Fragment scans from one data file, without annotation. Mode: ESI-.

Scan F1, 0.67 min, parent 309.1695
major:
96.957,309.172
minor:
79.954,122.973

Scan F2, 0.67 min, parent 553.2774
major:
265.144
moderate:
553.279

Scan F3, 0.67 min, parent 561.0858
major:
265.144
minor:
267.149,293.176

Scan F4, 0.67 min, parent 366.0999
major:
265.151
minor:
96.962,284.268,303.250,339.205

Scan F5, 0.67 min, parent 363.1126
major:
96.957
moderate:
265.149

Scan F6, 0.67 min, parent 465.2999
major:
465.301
minor:
96.956,381.222

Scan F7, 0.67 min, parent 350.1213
major:
265.146
moderate:
96.957

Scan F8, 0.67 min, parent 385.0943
major:
59.012,96.960,265.152
minor:
313.219,325.177

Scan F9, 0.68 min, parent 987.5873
major:
915.601,987.580
minor:
916.828

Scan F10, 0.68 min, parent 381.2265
major:
381.228
moderate:
96.957
minor:
79.954,122.970

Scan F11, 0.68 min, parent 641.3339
major:
265.154
moderate:
353.194
minor:
293.182,325.180

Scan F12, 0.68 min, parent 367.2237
major:
367.224
minor:
59.011,61.988,96.955,116.920,199.168,239.074,266.153,309.172,353.197

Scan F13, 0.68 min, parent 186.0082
major:
41.997,64.004,65.015,96.956,96.960,105.993,143.026
moderate:
79.954,79.956,105.988

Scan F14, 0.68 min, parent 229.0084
major:
41.997
moderate:
142.014,186.004
minor:
90.009

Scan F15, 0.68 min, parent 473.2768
major:
473.280

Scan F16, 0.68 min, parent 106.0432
major:
41.016
minor:
65.014

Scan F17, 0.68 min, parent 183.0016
major:
109.013
moderate:
68.993,95.010,123.006,137.010,153.005
minor:
45.992,51.021

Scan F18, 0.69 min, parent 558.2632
major:
473.275
moderate:
340.197,473.254,558.261
minor:
291.154,325.177,438.890

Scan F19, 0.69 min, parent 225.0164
major:
59.013
moderate:
65.009,136.995,149.003
minor:
61.988,144.046

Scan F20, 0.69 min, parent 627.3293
major:
265.141,627.332
moderate:
339.193
minor:
279.127

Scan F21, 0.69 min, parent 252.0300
major:
65.012,65.995,93.006,136.995
moderate:
109.002
minor:
107.023,123.020,151.009

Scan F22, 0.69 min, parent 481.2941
major:
481.290
minor:
96.954,98.954,146.969,311.170,339.188,381.224,397.208,397.222,479.765

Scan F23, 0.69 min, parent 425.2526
major:
425.252
minor:
96.956,340.198

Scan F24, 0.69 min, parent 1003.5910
major:
655.414,1003.578
moderate:
709.423
minor:
913.581

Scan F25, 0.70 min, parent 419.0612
major:
215.984
moderate:
242.971
minor:
59.018,79.960,96.960,119.026,198.984

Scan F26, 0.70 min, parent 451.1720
major:
339.203
moderate:
96.958,353.207,397.223
minor:
265.143,323.010,324.030,325.188,339.179,353.139

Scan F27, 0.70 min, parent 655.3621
major:
59.016,61.990,277.185,437.251
moderate:
347.220
minor:
205.161,395.241,449.252,653.344

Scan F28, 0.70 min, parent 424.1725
major:
339.193
moderate:
340.205
minor:
61.986,96.960

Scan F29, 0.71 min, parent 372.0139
major:
59.010,61.989,72.988,81.989,85.023,89.026,99.004,111.001,117.014,129.020

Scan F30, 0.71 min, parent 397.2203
major:
397.223
minor:
79.954,96.956,122.972
